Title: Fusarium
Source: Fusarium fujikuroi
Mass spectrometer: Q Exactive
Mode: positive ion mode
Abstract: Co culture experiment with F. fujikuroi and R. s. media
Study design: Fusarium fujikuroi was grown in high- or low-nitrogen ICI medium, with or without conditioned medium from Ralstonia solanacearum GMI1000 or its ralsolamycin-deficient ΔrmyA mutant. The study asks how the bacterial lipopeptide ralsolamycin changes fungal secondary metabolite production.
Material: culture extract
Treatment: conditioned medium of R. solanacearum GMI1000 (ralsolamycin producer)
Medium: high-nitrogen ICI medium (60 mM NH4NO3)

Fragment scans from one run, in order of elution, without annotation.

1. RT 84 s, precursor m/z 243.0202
148.019 100
130.009 49
106.951 20
203.053 14
90.977 14
81.046 12
223.071 11
151.073 9
72.082 8
97.008 8

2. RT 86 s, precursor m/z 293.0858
293.088 100
265.102 53
275.074 41
223.072 14
291.069 14
90.978 13
187.058 11
227.051 9
143.032 9
205.069 7

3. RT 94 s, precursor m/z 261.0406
197.092 100
105.037 78
199.955 15
137.955 14
86.097 13
259.078 12
155.965 10
198.096 10
261.038 10
197.043 9

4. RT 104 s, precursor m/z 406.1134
325.119 100
285.076 33
273.076 19
326.123 16
311.055 14
212.092 14
371.123 9
389.101 9
170.081 8
348.107 7

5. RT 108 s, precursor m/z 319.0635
301.053 100
241.012 42
180.985 27
319.064 22
159.007 21
162.974 20
302.057 14
213.017 14
227.053 10
185.043 9

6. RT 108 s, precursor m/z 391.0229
149.023 100
71.087 16
234.995 16
389.104 13
167.034 13
100.113 12
151.073 12
231.966 11
150.027 9
57.071 8

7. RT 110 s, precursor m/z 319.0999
301.053 100
241.012 49
180.985 27
159.007 16
162.974 16
227.053 13
302.057 12
213.017 9
319.100 9
185.042 7

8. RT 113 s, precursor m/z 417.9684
157.011 100
239.017 70
185.965 48
283.060 39
223.980 34
402.130 32
167.954 28
150.951 28
165.938 25
183.949 17

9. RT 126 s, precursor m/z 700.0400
283.980 100
315.970 70
301.992 31
284.985 19
150.951 15
181.967 14
220.956 12
340.003 7
194.974 6
239.971 6

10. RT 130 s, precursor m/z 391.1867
196.097 100
137.060 72
154.086 56
149.024 32
197.101 11
138.063 6
155.090 4
71.087 4
150.027 3
167.034 3

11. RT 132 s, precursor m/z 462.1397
398.124 100
370.129 31
399.127 25
339.086 14
356.113 12
328.119 7
145.050 7
340.086 5
371.133 5
380.113 5

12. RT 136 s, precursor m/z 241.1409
139.073 100
241.141 80
86.097 30
180.985 28
162.974 15
153.088 15
197.129 13
84.960 12
73.066 6
70.066 6

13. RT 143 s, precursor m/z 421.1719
244.095 100
378.153 89
379.160 78
130.160 54
340.082 39
243.088 25
240.050 23
402.082 21
245.099 16
327.074 16

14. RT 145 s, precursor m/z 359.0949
359.094 100
357.117 65
86.097 65
73.066 62
211.108 58
287.075 53
101.060 46
117.055 46
254.103 43
145.050 42

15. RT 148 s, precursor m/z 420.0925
130.159 100
340.082 79
244.096 60
378.153 60
240.050 54
402.082 49
379.161 44
327.074 32
312.087 26
341.086 18

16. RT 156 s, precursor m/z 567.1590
233.033 100
251.044 69
275.044 58
329.091 53
231.054 44
349.081 38
287.080 37
215.023 32
347.102 29
293.055 27

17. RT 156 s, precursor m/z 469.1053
233.033 100
251.044 67
231.054 41
275.044 38
215.023 35
287.081 33
329.092 27
349.081 20
213.044 20
331.070 16

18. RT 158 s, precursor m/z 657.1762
323.061 100
297.082 93
369.066 48
253.091 45
261.123 40
279.071 31
211.008 21
324.062 19
325.074 17
298.084 16

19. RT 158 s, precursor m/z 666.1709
262.086 100
272.071 45
429.111 39
298.050 25
334.071 23
333.052 22
228.044 20
316.060 19
431.089 15
317.059 15

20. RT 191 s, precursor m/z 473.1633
257.099 100
241.095 46
239.053 14
115.076 13
258.103 11
143.070 6
256.115 5
86.097 4
73.066 3
255.084 3

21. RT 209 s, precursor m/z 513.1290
233.033 100
215.023 48
355.071 12
234.037 8
251.044 7
72.082 7
197.012 6
234.065 5
56.966 4
216.027 4

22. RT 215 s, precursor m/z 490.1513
115.076 100
191.972 22
73.066 14
205.016 10
150.969 9
286.106 7
187.006 7
116.079 6
132.959 6
209.983 6

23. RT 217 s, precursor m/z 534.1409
115.076 100
191.972 17
73.066 12
205.016 9
166.086 7
116.079 6
255.101 6
187.006 5
150.969 5
209.983 4

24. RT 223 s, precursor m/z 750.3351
84.082 100
255.170 34
283.166 24
389.151 15
433.141 10
144.102 7
184.076 6
256.173 5
213.102 5
85.085 5

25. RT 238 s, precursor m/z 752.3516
84.082 100
255.170 34
283.166 25
227.023 18
209.012 8
256.173 7
144.102 4
85.085 4
284.170 3
259.109 3

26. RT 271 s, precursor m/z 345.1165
345.115 100
327.105 80
257.100 27
111.047 15
328.109 12
171.066 10
185.042 10
115.078 9
143.073 9
101.063 8

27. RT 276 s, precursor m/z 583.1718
524.134 100
525.138 38
293.136 29
245.092 12
294.139 7
311.110 6
120.081 6
526.141 5
166.086 4
302.114 3

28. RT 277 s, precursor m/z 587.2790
181.098 100
311.110 14
182.101 11
125.071 5
153.102 4
121.065 3
143.071 3

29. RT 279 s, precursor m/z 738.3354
140.071 100
259.144 54
84.082 44
112.076 43
231.150 17
260.147 12
283.165 11
255.170 9
120.082 6
529.264 5

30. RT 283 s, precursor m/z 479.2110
209.118 100
135.081 70
210.121 14
191.107 11
479.208 11
173.096 9
75.027 8
105.038 6
136.084 6
161.096 6

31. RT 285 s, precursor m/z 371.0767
217.050 100
353.066 48
189.055 19
218.053 15
354.070 11
354.144 9
214.063 8
281.081 7
325.070 7
120.081 6

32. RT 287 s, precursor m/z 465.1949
209.117 100
135.081 91
191.107 19
210.121 14
173.096 10
136.084 9
89.043 6
161.096 6
61.012 4
192.111 2

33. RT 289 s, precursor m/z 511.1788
267.084 100
151.037 41
239.089 19
139.037 12
268.088 11
143.071 7
70.066 4
223.095 4
135.081 4
209.118 4

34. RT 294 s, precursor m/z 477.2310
209.118 100
135.081 64
477.231 38
101.043 17
173.096 11
191.107 11
210.121 9
136.084 4
119.053 4
161.096 2

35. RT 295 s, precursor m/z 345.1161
303.050 100
345.115 20
327.105 17
165.091 10
115.076 6
257.099 5
137.096 5
217.050 5
111.045 4
143.071 4

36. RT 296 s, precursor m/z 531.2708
70.066 100
531.271 23
209.117 17
143.071 6
434.216 6
71.070 4
173.096 4
115.076 4
135.081 4
101.060 4

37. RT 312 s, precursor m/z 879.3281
451.157 100
183.063 94
379.099 30
291.085 26
452.162 20
273.073 12
84.082 9
184.067 8
173.021 7
380.103 4

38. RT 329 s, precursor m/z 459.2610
84.082 100
268.202 15
197.165 12
225.160 9
117.058 6
143.072 6
85.085 4
107.050 4
121.065 4
151.039 4

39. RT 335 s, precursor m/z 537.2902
135.081 100
537.289 67
191.107 65
173.096 29
209.118 23
89.043 20
73.066 20
281.175 19
145.050 12
161.096 10

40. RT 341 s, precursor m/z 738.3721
84.082 100
375.213 30
304.145 19
85.085 7
376.217 5
315.159 5
233.108 5
332.139 5
159.092 5
140.071 5

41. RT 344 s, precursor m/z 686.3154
463.232 100
481.242 36
464.235 28
277.152 14
482.246 11
428.158 11
526.239 10
425.180 9
509.237 7
571.215 7

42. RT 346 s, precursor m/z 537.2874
135.081 100
191.107 62
537.290 51
145.050 30
173.096 29
209.118 25
89.043 23
73.066 20
281.175 15
161.096 13

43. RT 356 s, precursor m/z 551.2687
135.081 100
191.107 64
173.096 35
209.117 29
145.050 25
73.066 20
281.175 15
161.096 12
551.268 12
192.110 10

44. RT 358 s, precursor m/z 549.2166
135.081 100
145.050 79
191.107 62
173.096 40
279.123 35
209.117 27
281.175 14
75.027 14
73.066 13
161.096 13

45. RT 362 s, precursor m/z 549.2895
135.081 100
145.050 74
191.107 62
173.096 41
279.123 37
549.290 30
209.118 27
161.096 15
281.175 14
73.066 14

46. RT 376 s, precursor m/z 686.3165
424.221 100
425.178 71
510.249 45
412.172 37
526.240 28
253.131 28
470.226 27
467.226 25
425.225 22
426.182 21

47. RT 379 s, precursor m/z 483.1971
227.084 100
135.081 66
483.197 35
89.043 31
229.080 22
228.087 15
173.096 14
391.045 10
209.117 9
175.112 8

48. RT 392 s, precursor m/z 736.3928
84.082 100
330.160 93
331.163 50
183.092 43
301.176 37
228.113 26
212.095 16
302.179 12
358.154 12
184.096 11

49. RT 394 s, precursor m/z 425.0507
407.040 100
379.045 70
408.043 26
380.048 18
313.034 14
409.052 12
337.070 11
391.044 7
363.050 7
381.056 5

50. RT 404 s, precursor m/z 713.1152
595.123 100
459.107 89
461.086 63
669.125 54
596.127 48
623.116 43
475.103 37
535.085 35
441.094 30
352.057 25

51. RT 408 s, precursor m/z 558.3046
470.288 100
471.291 31
486.322 16
135.081 12
468.314 12
209.117 11
337.252 8
558.303 8
487.324 7
145.050 5

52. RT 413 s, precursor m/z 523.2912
135.081 100
404.162 91
209.117 73
283.154 42
173.096 34
105.038 33
317.121 27
281.175 25
405.165 18
191.107 18

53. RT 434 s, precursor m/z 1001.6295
412.285 100
337.253 47
413.288 30
319.242 16
430.295 12
338.256 12
227.143 7
158.081 6
76.040 6
209.133 5

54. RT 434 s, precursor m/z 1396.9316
412.284 100
430.295 32
337.252 28
413.288 23
319.242 8
431.298 7
338.256 6
448.306 5
227.143 2
158.081 2

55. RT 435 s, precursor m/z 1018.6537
412.285 100
413.288 30
337.253 28
430.296 26
518.349 13
431.299 8
319.242 8
338.256 8
500.339 5
519.353 5

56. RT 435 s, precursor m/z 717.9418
504.263 100
412.285 39
505.266 30
337.253 16
413.288 13
430.295 7
506.269 6
319.242 6
338.256 5
522.274 3

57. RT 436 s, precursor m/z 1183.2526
504.263 100
412.285 58
969.572 31
505.267 30
430.295 22
970.575 19
413.288 18
337.253 16
971.579 6
431.299 6

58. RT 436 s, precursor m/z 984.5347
501.217 100
520.235 84
502.223 58
483.207 55
519.230 38
484.212 27
412.285 25
518.348 17
521.239 13
337.253 12

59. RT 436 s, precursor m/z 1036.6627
412.285 100
430.295 34
413.288 28
337.253 25
431.298 10
338.256 7
319.242 6
448.307 5
158.081 2

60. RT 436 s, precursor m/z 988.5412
523.235 100
522.237 59
524.235 52
505.223 18
412.285 12
504.222 9
502.217 8
525.237 8
521.238 8
506.225 8

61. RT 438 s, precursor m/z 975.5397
474.260 100
412.285 57
474.208 46
492.222 35
847.522 24
475.263 24
337.253 24
456.251 21
430.294 19
848.525 18

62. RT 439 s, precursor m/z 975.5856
474.260 100
412.285 53
474.208 42
492.222 32
847.518 27
475.271 26
456.251 22
337.252 21
510.279 18
430.295 16

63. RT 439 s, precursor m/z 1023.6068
470.288 100
558.302 51
471.291 30
559.306 15
412.285 11
488.298 9
413.288 9
337.254 6
504.264 3
468.270 3

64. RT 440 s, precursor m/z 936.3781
471.071 100
413.288 31
472.075 27
414.291 25
412.285 20
338.256 15
488.297 15
415.294 11
337.252 11
339.259 10

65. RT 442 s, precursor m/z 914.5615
412.285 100
337.253 46
413.288 30
319.242 17
430.295 11
338.256 10
488.298 8
227.144 7
158.081 7
76.040 6

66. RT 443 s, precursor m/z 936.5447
488.298 100
471.236 73
489.301 28
472.242 20
471.073 15
472.077 4
412.286 4
413.292 4
414.292 3
470.290 3

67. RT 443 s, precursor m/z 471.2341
471.235 100
151.039 2
179.034 1
443.076 1
143.071 1
415.295 1
135.044 1
101.061 1
107.050 1
338.257 1

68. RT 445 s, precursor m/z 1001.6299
412.285 100
337.253 48
413.288 29
319.242 17
338.256 11
430.295 11
227.143 7
158.081 6
76.040 5
209.133 5

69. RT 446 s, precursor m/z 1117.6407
412.285 100
337.253 49
413.288 27
319.242 17
338.256 13
209.133 7
227.144 6
158.081 5
320.246 5
430.295 5

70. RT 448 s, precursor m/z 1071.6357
412.285 100
337.253 55
413.288 30
319.242 21
338.256 13
470.287 12
604.310 10
209.132 8
227.143 7
430.294 7

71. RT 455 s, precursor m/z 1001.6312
412.285 100
337.253 44
413.288 28
319.242 15
338.256 12
430.295 10
227.144 7
158.081 6
76.040 6
320.245 5

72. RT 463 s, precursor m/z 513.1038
421.056 100
393.061 43
422.059 28
394.064 10
355.263 7
423.061 4
353.248 4
495.093 3
337.251 3
143.070 3

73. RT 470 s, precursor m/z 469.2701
134.097 100
208.133 24
413.288 12
135.100 10
338.256 9
320.245 5
414.291 5
285.160 5
143.071 4
209.136 4

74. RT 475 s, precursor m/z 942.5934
412.285 100
337.253 55
413.288 28
319.242 22
338.256 13
227.143 9
209.133 8
158.081 7
76.040 7
320.246 5

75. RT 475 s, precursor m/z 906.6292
429.300 100
447.310 70
430.303 30
448.314 22
337.253 18
319.243 5
338.256 4
355.263 4
465.326 3
431.306 2

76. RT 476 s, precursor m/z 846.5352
299.201 100
317.211 70
271.206 29
353.248 24
300.204 20
318.215 13
387.217 12
289.217 11
371.258 11
199.058 8

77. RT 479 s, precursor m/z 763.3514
135.081 100
209.118 53
191.107 25
325.180 22
173.096 19
493.258 10
136.084 9
210.121 6
105.038 6
763.351 5

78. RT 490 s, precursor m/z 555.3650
412.285 100
337.253 72
413.288 39
319.242 29
338.256 28
466.332 28
484.342 28
520.364 17
227.143 13
320.246 11

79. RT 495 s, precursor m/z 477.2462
389.230 100
477.246 31
390.233 25
209.117 13
355.263 12
165.055 11
153.055 7
135.081 6
287.200 5
143.071 4

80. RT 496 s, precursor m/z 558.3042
470.288 100
471.291 31
541.241 7
175.123 6
468.273 6
472.293 4
469.276 4
173.096 3
135.081 3
452.280 3

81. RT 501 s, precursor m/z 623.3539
412.285 100
337.253 86
319.242 43
413.288 27
227.143 20
338.256 20
209.133 17
76.040 15
158.081 14
320.246 11

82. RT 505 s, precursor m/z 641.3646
412.285 100
337.253 70
319.242 29
413.288 28
338.256 18
227.143 13
76.040 11
414.298 11
209.133 10
158.081 9

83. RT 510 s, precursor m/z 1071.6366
412.285 100
337.253 57
413.288 28
319.242 19
338.256 16
227.143 11
209.133 8
76.040 7
158.081 6
320.248 6

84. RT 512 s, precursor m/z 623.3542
412.285 100
337.253 80
319.242 40
413.288 27
338.256 18
227.143 18
76.040 15
209.134 15
158.081 12
466.332 10

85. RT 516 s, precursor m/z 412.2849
231.186 100
160.100 15
232.189 11
293.154 9
337.253 8
412.284 5
319.242 5
209.133 4
76.040 4
227.143 4

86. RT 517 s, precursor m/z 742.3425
407.169 100
470.190 55
712.331 55
449.217 53
582.266 52
442.195 50
554.272 50
466.233 49
742.340 29
527.262 29

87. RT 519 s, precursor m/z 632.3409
544.324 100
470.288 53
545.329 34
542.345 22
543.350 19
471.291 17
632.339 12
546.331 6
337.253 6
412.284 6

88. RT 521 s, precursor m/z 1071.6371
412.285 100
337.253 56
413.288 27
319.242 24
338.256 14
227.143 10
209.133 9
76.040 7
470.287 6
158.081 6

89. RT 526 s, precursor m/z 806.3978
84.082 100
358.155 77
330.160 72
301.178 66
183.092 46
160.076 40
658.324 34
469.224 28
359.158 18
331.164 18

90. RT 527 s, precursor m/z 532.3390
313.228 100
314.231 23
335.237 11
353.248 9
175.124 7
307.242 5
337.253 4
317.226 4
145.050 3
243.138 3

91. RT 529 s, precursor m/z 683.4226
240.269 100
136.076 31
241.272 17
303.098 14
162.055 13
267.098 12
245.092 6
337.253 5
412.284 5
160.061 4

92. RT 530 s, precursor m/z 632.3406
544.325 100
545.328 34
542.346 11
543.350 9
546.331 5
632.340 3
470.288 3
337.252 3
412.285 2

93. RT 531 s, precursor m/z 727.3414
727.341 100
402.189 66
403.192 14
627.289 10
563.271 8
375.048 8
337.252 7
229.080 5
302.139 5
227.084 5

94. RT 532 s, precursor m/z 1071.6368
412.285 100
337.253 58
413.288 27
319.242 19
338.256 14
227.143 10
209.133 8
158.081 7
76.040 6
320.246 4

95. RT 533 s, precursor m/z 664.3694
412.285 100
337.253 93
319.242 47
413.288 29
338.256 25
76.040 22
158.081 21
227.143 21
209.133 20
213.164 14

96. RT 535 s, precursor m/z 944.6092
412.285 100
337.253 54
413.288 29
319.242 19
338.256 13
227.143 8
209.133 6
76.040 6
158.081 6
320.246 5

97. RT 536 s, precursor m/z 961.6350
412.285 100
337.253 34
413.288 29
500.300 10
319.242 9
338.256 8
430.295 7
355.263 4
501.303 3
414.292 3

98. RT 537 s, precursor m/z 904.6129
355.263 100
356.266 25
373.274 16
337.253 7
374.277 4
319.243 3
496.328 3
245.154 2
357.270 2

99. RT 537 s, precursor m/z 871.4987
427.193 100
409.182 97
445.202 88
463.213 56
428.196 28
426.185 28
410.185 25
446.207 21
355.263 20
462.207 20

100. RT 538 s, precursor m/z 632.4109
355.263 100
544.324 63
465.252 45
356.266 26
447.242 23
545.328 21
466.257 13
543.350 12
373.274 10
542.348 9
